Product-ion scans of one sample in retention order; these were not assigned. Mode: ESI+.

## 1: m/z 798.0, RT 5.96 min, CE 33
519.5 100
520.4 23
617.6 5
779.4 3

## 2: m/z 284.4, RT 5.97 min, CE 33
87.9 86
102.0 100
116.0 50
130.0 26
143.9 20
172.1 24
186.2 33
200.3 32
214.2 38
228.2 31

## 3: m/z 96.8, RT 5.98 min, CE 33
95.9 100
96.9 16

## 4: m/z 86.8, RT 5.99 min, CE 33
86.0 9
86.9 100

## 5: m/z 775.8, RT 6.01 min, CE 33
497.5 46
498.5 11
519.5 100
520.4 22

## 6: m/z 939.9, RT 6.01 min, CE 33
497.5 5
521.4 7
659.5 53
660.6 16
683.6 100
684.6 29
777.8 10
778.8 5

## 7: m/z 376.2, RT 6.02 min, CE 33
359.2 100

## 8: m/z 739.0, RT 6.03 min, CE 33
482.5 71
483.6 100
484.6 10
493.4 15
557.6 35
574.7 11
575.8 41
719.5 29
720.1 40
720.9 19

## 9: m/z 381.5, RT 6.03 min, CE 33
183.2 11
224.2 13
226.4 9
250.1 11
251.3 32
313.4 16
338.8 9
348.9 32
363.2 100
364.5 25

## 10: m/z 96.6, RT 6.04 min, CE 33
95.9 100
97.0 12

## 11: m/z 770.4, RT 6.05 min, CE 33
313.5 38
335.5 36
459.1 31
463.5 34
465.5 61
469.5 30
495.5 43
523.5 80
577.6 58
591.5 100

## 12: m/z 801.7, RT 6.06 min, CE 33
519.5 6
521.4 100
522.4 20
523.4 3

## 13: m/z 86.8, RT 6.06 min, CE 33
86.1 11
86.9 100

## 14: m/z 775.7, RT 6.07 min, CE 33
497.5 39
498.5 9
519.4 100
520.5 20

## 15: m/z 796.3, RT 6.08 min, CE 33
457.2 6
495.5 11
519.4 100
521.5 10
523.5 20
524.7 8
549.6 10
551.5 7
617.7 6
735.7 9

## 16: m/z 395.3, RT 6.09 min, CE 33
153.1 100
264.3 6
265.0 22

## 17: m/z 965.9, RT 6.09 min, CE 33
521.4 6
681.6 29
682.8 13
683.7 100
684.8 38
685.7 79
686.7 22
687.7 10
803.8 12
804.9 6

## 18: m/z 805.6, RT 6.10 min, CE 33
519.5 47
520.4 92
521.5 100
522.4 32
523.5 32
524.5 44
525.5 53
526.5 9
549.5 3

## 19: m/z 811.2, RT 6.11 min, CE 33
417.4 100

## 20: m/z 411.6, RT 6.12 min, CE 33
199.9 38
237.2 47
279.9 44
347.3 79
349.0 89
353.3 44
367.4 43
379.6 44
383.5 43
394.4 100

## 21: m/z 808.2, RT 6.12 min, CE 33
262.2 32
280.7 29
438.7 43
492.3 32
497.7 51
612.0 32
628.9 100
716.7 28
719.7 31
788.7 53

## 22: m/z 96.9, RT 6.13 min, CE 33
68.9 1
96.8 100

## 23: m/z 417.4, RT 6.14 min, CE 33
175.0 15
305.3 100
306.2 22
349.8 4
361.4 6
371.1 4
386.2 5
398.5 12
399.3 26
401.5 6

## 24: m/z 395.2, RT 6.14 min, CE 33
152.0 4
153.0 100
264.3 8
265.0 24

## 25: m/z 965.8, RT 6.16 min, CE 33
519.6 8
525.6 3
681.6 100
682.6 28
687.6 40
688.6 13
803.8 9
804.9 4

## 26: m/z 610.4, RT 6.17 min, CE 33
313.4 100
335.5 37
336.4 26
337.4 47
355.2 100
574.7 49
575.7 57
591.6 29
592.5 88
593.5 26

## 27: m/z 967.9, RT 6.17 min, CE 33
519.6 5
681.6 100
682.6 36
683.6 23
684.6 6
687.7 43
688.7 15
803.8 7
804.8 4

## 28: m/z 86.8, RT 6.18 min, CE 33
55.0 1
69.1 1
86.8 100

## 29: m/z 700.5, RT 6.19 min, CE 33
357.3 21
358.5 4
375.3 4
429.3 51
430.5 8
681.3 14
682.1 11
683.4 100

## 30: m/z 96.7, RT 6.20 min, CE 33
95.9 100
96.9 35

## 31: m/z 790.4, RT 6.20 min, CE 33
603.7 4
605.7 100

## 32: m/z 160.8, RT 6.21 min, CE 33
127.9 9
128.9 100
143.1 10
144.0 8
161.1 4

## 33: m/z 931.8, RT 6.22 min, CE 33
491.5 6
519.6 4
653.5 100
654.5 28
681.5 48
682.6 13
769.7 7

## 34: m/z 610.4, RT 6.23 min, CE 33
313.4 100
335.3 9
337.4 50
355.1 24
573.6 8
574.7 13
575.6 64
591.6 20
592.6 19
593.6 21

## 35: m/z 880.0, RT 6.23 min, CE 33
287.1 23
577.7 50
578.6 68
579.7 58
594.3 23
601.6 100
602.7 40
603.6 29
604.6 25
861.0 42

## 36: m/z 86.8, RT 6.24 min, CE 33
55.0 1
57.0 1
86.8 100

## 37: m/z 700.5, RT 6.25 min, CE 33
357.4 11
375.3 3
429.3 31
430.5 6
681.3 13
683.3 100

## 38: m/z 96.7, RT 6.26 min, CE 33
68.9 1
79.0 1
97.0 100

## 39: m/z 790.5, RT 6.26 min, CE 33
605.1 10
605.7 100

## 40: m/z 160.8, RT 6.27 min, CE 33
128.0 6
128.9 100
143.0 12
144.0 9
161.1 3

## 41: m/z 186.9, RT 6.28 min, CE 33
87.9 5
123.1 5
150.2 4
151.1 14
153.9 21
155.0 39
168.2 27
168.9 100
170.0 14
187.1 4

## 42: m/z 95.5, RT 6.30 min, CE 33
94.8 39
95.9 100

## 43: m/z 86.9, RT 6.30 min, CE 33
54.9 1
58.9 1
69.0 1
86.8 100

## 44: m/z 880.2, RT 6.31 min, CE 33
287.1 20
575.7 17
596.7 8
601.7 100
602.8 63
618.1 7
619.6 20
791.7 8
860.9 16
861.6 20

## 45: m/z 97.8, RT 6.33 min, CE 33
54.9 1
68.9 3
69.9 1
97.9 100

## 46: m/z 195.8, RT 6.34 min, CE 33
163.1 10
163.9 100
181.8 5

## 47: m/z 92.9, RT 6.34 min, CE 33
60.9 5
73.9 1
74.9 2
90.8 3
92.8 100

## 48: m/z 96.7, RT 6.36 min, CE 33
68.9 2
96.9 100

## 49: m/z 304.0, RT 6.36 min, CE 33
199.0 19
270.8 4
285.3 3
286.8 100

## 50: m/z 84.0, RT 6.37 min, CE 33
83.9 100

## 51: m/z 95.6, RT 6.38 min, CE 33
94.8 98
95.9 100

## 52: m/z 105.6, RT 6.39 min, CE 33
59.3 2
60.0 3
72.8 3
76.9 1
87.0 3
87.9 7
89.0 3
105.9 100

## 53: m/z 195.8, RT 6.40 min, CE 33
163.9 100
181.7 5

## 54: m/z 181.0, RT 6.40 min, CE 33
132.1 5
133.1 67
134.0 100
135.0 20
149.0 15
160.8 3
162.0 5
163.0 29

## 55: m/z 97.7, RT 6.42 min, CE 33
54.9 2
68.9 3
98.0 100

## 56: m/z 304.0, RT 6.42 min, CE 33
199.1 20
272.1 3
286.0 7
286.8 100

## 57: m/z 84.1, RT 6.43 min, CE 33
83.9 100

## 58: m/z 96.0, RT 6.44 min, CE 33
67.9 1
95.9 100

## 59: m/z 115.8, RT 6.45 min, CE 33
69.9 4
83.9 100
96.9 13
97.9 4
115.9 94

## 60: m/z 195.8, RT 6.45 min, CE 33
163.2 8
163.8 100
181.7 5

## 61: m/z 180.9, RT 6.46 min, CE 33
132.4 13
133.1 53
134.0 100
135.0 19
149.1 9
160.8 3
161.9 6
163.0 39

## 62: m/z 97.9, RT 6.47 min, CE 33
54.9 1
68.8 2
97.9 100

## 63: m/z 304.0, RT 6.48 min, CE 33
199.0 19
285.5 3
286.7 100

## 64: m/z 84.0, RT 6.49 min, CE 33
83.9 100

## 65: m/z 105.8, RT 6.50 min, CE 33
59.9 3
73.0 5
76.8 3
86.9 6
87.9 11
88.8 7
106.0 100

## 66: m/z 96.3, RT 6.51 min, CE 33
94.9 24
95.9 100

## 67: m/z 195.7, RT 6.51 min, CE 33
163.9 100

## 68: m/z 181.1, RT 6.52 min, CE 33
132.0 4
133.0 64
134.0 100
135.1 22
148.8 9
162.2 8
163.1 28
164.2 3

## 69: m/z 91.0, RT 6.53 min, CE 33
90.0 100
90.8 21

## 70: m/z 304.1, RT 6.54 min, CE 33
199.1 22
286.3 24
286.9 100

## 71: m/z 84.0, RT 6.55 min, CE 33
83.9 100

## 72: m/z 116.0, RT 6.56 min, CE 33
69.8 4
83.0 4
83.9 100
88.0 3
96.8 13
97.9 4
116.0 86

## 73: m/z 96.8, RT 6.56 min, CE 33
68.9 1
96.9 100

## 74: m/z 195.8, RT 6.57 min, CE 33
163.8 100
181.7 4

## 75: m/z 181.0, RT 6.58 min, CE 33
132.1 4
133.0 64
134.0 100
135.0 24
148.9 10
162.1 6
163.1 24
164.0 4

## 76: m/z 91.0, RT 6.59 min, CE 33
73.0 2
90.9 100

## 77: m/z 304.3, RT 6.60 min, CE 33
199.1 15
286.8 100

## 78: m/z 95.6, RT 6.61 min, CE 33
67.0 1
96.0 100

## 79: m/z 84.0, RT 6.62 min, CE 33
83.9 100

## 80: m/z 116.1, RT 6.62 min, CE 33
83.8 100
86.9 4
88.0 4
96.8 10
97.9 4
116.0 94

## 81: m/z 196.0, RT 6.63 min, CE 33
164.0 100
181.9 3

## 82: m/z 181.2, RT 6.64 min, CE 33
132.0 4
133.0 62
134.0 100
135.0 32
148.8 9
162.0 6
162.9 16
164.1 4

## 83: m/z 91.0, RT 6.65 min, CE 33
90.0 100
90.9 24

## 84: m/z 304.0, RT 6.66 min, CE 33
199.1 20
285.5 3
286.9 100

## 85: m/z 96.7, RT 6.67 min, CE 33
55.0 1
68.9 1
96.9 100

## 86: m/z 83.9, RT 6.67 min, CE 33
83.0 3
83.9 100

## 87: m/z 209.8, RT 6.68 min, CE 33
135.1 3
164.0 5
177.9 100
191.1 4
192.1 3
193.1 6
195.7 5

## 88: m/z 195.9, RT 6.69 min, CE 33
163.2 8
163.9 100
181.7 6

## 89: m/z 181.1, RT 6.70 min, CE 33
132.0 4
133.0 65
134.0 100
135.1 24
148.9 11
162.0 6
163.0 24
164.0 3

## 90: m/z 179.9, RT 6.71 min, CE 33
132.0 26
133.0 100
134.1 44
135.1 9
146.9 9
151.0 11
152.0 5
161.1 13
162.1 20
163.1 88

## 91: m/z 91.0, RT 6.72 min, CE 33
61.9 3
73.0 3
90.9 100

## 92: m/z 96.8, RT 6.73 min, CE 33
54.9 1
68.9 1
79.0 1
96.8 100

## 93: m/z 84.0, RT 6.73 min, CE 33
83.1 3
83.9 100

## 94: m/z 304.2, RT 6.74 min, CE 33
198.9 19
286.3 17
287.0 100

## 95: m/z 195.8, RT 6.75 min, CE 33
163.2 13
163.9 100
181.8 5

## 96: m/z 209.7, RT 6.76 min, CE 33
134.1 4
164.0 5
177.9 100
191.1 4
192.0 4
193.0 6
195.8 4

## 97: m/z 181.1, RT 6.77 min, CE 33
132.1 4
133.0 58
134.0 100
135.0 23
149.0 12
160.9 3
162.0 6
163.0 22

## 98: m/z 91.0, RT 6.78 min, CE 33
61.9 2
74.0 2
90.9 100

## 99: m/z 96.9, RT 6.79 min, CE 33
54.9 1
68.9 1
77.9 1
96.8 100

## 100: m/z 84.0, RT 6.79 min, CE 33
83.1 3
83.9 100

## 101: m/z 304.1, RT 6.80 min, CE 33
199.1 22
286.3 32
287.0 100

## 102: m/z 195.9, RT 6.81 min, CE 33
163.1 13
163.9 100
177.2 4
178.1 4
181.7 5

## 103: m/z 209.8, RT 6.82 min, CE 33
134.0 3
135.1 4
164.1 5
177.2 5
177.8 100
191.1 4
192.1 4
193.0 7
195.7 6

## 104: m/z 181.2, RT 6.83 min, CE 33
132.3 5
133.1 72
134.0 100
135.0 33
136.1 4
149.0 9
161.9 6
162.9 20
164.0 3

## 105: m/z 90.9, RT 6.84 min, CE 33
59.0 1
60.0 1
61.9 4
63.0 1
72.9 3
74.0 2
90.9 100

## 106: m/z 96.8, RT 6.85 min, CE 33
55.0 1
69.0 1
77.9 1
78.8 1
96.8 100

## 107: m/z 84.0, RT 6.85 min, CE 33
54.9 1
83.8 100

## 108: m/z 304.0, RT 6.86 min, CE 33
199.1 21
286.8 100

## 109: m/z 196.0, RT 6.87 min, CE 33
163.4 67
164.1 100
176.9 10
177.9 12
179.0 6
181.8 7

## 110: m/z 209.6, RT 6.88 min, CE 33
133.9 7
135.0 4
162.8 4
163.9 8
177.8 100
191.2 8
192.1 6
193.0 9
195.6 6

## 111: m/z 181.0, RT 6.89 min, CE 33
131.9 3
133.0 60
134.0 100
134.9 20
149.0 5
161.9 6
162.9 21

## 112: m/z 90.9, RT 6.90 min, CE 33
61.9 6
72.8 5
90.9 100

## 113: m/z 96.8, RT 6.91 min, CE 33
78.8 1
97.0 100

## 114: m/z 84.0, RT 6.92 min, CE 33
83.1 4
84.0 100

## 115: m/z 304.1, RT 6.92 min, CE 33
199.1 18
286.8 100

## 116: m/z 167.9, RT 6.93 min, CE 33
83.9 13
120.9 38
122.0 22
123.0 8
134.9 15
138.9 18
140.1 23
149.0 39
149.9 100
150.9 42

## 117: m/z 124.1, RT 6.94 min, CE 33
67.9 7
106.1 5
107.0 100
123.9 75

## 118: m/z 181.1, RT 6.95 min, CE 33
132.0 3
133.1 66
134.0 100
135.0 26
162.0 6
163.0 18
163.9 3

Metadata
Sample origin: Nicotiana tabacum
Run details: material: leaf; method: LC-MS positive ion mode, Thermo LTQ; strain: White Burley
Project: M-CMV infected Nicotiana tabacum
